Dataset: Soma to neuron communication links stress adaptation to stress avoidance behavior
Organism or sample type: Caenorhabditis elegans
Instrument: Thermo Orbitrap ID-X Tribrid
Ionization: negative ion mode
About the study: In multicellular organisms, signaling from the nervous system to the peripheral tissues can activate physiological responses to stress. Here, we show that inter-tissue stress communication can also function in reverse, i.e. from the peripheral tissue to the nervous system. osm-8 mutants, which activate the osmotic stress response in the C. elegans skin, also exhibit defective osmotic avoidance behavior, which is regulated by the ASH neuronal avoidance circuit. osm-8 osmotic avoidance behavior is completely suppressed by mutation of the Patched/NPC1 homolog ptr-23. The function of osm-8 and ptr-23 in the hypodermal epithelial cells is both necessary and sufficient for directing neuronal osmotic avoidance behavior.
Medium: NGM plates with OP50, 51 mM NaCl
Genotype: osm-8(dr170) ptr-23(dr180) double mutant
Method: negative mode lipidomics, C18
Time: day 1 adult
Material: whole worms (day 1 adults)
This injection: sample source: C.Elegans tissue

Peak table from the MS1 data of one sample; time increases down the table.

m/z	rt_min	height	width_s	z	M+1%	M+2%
283.2554	24.46	5.5e4	18	-	-	-
463.3455	24.47	6.8e4	269	-	-	-
337.2358	24.66	1.8e5	218	-	-	-
366.2702	24.77	8.0e4	218	-	-	-
283.2548	24.79	5.3e4	11	-	-	-
283.2556	25.05	4.9e4	13	-	-	-
283.2548	25.21	4.6e4	11	-	-	-
419.2386	25.30	5.9e4	131	-	-	-
283.2553	25.32	5.8e4	8	-	-	-
285.0354	25.32	1.5e5	220	-	-	-
387.9555	25.36	5.8e4	232	-	-	-
280.9785	25.37	8.5e4	179	-	-	-
365.2669	25.40	3.0e5	257	-	-	-
283.2553	25.40	5.4e4	4	-	-	-
283.2549	25.45	4.5e4	21	-	-	-
447.2699	25.71	1.0e5	176	-	-	-
283.2559	25.75	5.5e4	3	-	-	-
283.2559	25.82	5.7e4	14	-	-	-
362.9813	25.84	9.5e4	128	-	-	-
390.0002	25.94	1.6e5	167	-	-	-
452.0159	25.95	6.8e4	94	-	-	-
447.9588	25.97	4.6e4	108	-	-	-
367.0383	26.01	2.0e5	203	-	-	-
365.9557	26.05	6.3e4	157	-	-	-
474.9777	26.07	5.0e4	102	-	-	-
392.9747	26.12	5.8e4	136	-	-	-
283.2560	26.13	4.8e4	22	-	-	-
307.9975	26.14	1.1e5	146	-	-	-
444.9842	26.17	6.4e4	104	-	-	-
369.9969	26.19	1.1e5	250	-	-	-
613.0475	26.31	7.8e4	10	-	-	-
449.0413	26.33	1.4e5	180	-	-	-
472.0033	26.33	1.1e5	124	-	-	-
554.0064	26.33	1.1e5	7	-	-	-
531.0445	26.33	9.1e4	65	-	-	-
294.9867	26.33	6.1e4	18	-	-	-
526.9877	26.33	5.3e4	7	-	-	-
718.0123	26.33	5.3e4	7	-	-	-
797.0404	26.35	2.7e5	5	-	-	-
317.9765	26.35	2.1e5	7	-	-	-
481.9821	26.35	2.1e5	6	-	-	-
373.0101	26.35	2.0e5	7	1	13	-
291.0073	26.35	1.8e5	8	-	-	-
399.9791	26.35	1.7e5	7	-	-	-
455.0132	26.35	1.7e5	6	-	-	-
398.9816	26.35	1.7e5	7	-	-	-
480.9845	26.35	1.6e5	7	-	-	-
407.1919	26.35	1.5e5	8	1	24	-
537.0163	26.35	1.5e5	6	-	-	-
299.0059	26.35	1.2e5	6	-	-	-
447.2231	26.35	1.2e5	8	1	20	-
619.0192	26.35	1.1e5	5	-	-	-
465.2338	26.35	1.1e5	7	-	-	-
461.2389	26.35	1.1e5	9	-	-	-
463.0118	26.35	1.0e5	5	-	-	-
701.0220	26.35	9.1e4	5	-	-	-
350.1605	26.35	9.1e4	13	1	36	-
567.0060	26.35	8.9e4	7	-	-	-
403.0206	26.35	8.9e4	8	-	-	-
449.2388	26.35	8.8e4	8	1	34	-
636.0095	26.35	8.7e4	6	-	-	-
321.0178	26.35	8.6e4	8	-	-	-
485.0237	26.35	8.5e4	7	-	-	-
395.1918	26.35	8.5e4	8	-	-	-
402.9997	26.35	8.4e4	7	-	-	-
567.0268	26.35	7.7e4	7	-	-	-
475.2544	26.35	7.4e4	9	1	27	-
473.2389	26.35	7.4e4	9	-	-	-
381.0089	26.35	7.1e4	9	-	-	-
519.2808	26.35	6.7e4	8	-	-	-
255.0484	26.35	6.6e4	10	-	-	-
649.0089	26.35	6.2e4	5	-	-	-
401.0050	26.35	6.1e4	8	-	-	-
489.2702	26.35	6.0e4	10	-	-	-
477.2702	26.35	5.9e4	9	-	-	-
399.2021	26.35	5.8e4	11	-	-	-
459.2230	26.35	5.7e4	12	-	-	-
533.2962	26.35	5.4e4	8	-	-	-
545.0148	26.35	5.1e4	5	-	-	-
319.0021	26.35	5.1e4	8	-	-	-
437.2388	26.35	5.0e4	9	-	-	-
283.0284	26.35	5.0e4	5	-	-	-
563.9853	26.35	4.8e4	5	-	-	-
320.9968	26.35	4.8e4	8	-	-	-
503.2494	26.35	4.6e4	9	-	-	-
322.9725	26.35	4.6e4	5	-	-	-
503.2859	26.35	4.5e4	10	-	-	-
593.0201	26.37	3.7e5	6	1	15	-
757.0256	26.37	3.1e5	6	-	-	-
675.0228	26.37	2.7e5	6	-	-	-
839.0284	26.37	1.8e5	6	-	-	-
391.1969	26.37	1.7e5	8	1	20	-
316.9787	26.37	1.5e5	7	-	-	-
511.0169	26.37	1.4e5	7	-	-	-
431.2283	26.37	1.2e5	10	1	27	-
379.1970	26.37	9.5e4	9	-	-	-
477.2338	26.37	9.3e4	9	-	-	-
419.2282	26.37	8.8e4	10	-	-	-
485.0028	26.37	8.7e4	7	-	-	-
481.2288	26.37	8.6e4	8	-	-	-
433.2439	26.37	8.4e4	10	-	-	-
505.2652	26.37	7.7e4	7	-	-	-
389.2175	26.37	7.5e4	8	-	-	-
453.2339	26.37	7.4e4	8	-	-	-
562.9877	26.37	7.4e4	6	-	-	-
491.2493	26.37	7.2e4	8	-	-	-
493.2650	26.37	7.1e4	8	-	-	-
445.2440	26.37	7.0e4	9	1	30	-
539.2706	26.37	6.6e4	7	-	-	-
459.2596	26.37	6.5e4	9	-	-	-
493.2287	26.37	6.0e4	8	-	-	-
318.9741	26.37	6.0e4	9	-	-	-
400.9766	26.37	6.0e4	7	-	-	-
333.1918	26.37	5.9e4	10	-	-	-
507.2807	26.37	5.7e4	9	-	-	-
487.2545	26.37	5.6e4	10	-	-	-
535.2757	26.37	5.4e4	8	-	-	-
517.2650	26.37	5.2e4	9	-	-	-
482.9794	26.37	5.2e4	6	-	-	-
417.2489	26.37	5.1e4	10	-	-	-
521.2600	26.37	5.1e4	8	-	-	-
451.2181	26.37	5.0e4	8	-	-	-
429.2490	26.37	5.0e4	10	-	-	-
330.1638	26.37	4.9e4	9	-	-	-
549.2914	26.37	4.9e4	9	-	-	-
475.2179	26.37	4.8e4	12	-	-	-
509.2604	26.37	4.8e4	8	-	-	-
469.2287	26.37	4.7e4	8	-	-	-
393.2127	26.37	4.5e4	8	-	-	-
551.3067	26.37	4.4e4	6	-	-	-
509.0214	26.42	6.3e4	9	-	-	-
574.9933	26.42	5.1e4	8	-	-	-
446.9541	26.44	1.3e5	7	-	-	-
427.0184	26.44	9.6e4	8	1	15	-
528.9571	26.44	9.4e4	9	-	-	-
610.9600	26.44	6.2e4	6	-	-	-
492.9901	26.44	5.3e4	9	-	-	-
282.9481	26.46	3.3e5	8	1	5	5
345.0153	26.46	8.3e4	10	-	-	-
410.9870	26.46	4.5e4	7	-	-	-
364.9510	26.47	2.0e5	8	1	9	6
276.8744	26.47	6.8e4	3	-	-	-
342.8761	26.47	6.4e4	6	-	-	-
424.8792	26.47	5.2e4	4	-	-	-
260.8731	26.48	9.6e4	6	-	-	-
272.8831	26.48	6.1e4	5	-	-	-
256.8655	26.51	5.8e4	11	-	-	-
447.0344	26.55	4.7e4	8	-	-	-
283.0285	26.56	1.1e5	16	-	-	-
365.0313	26.58	5.8e4	15	-	-	-
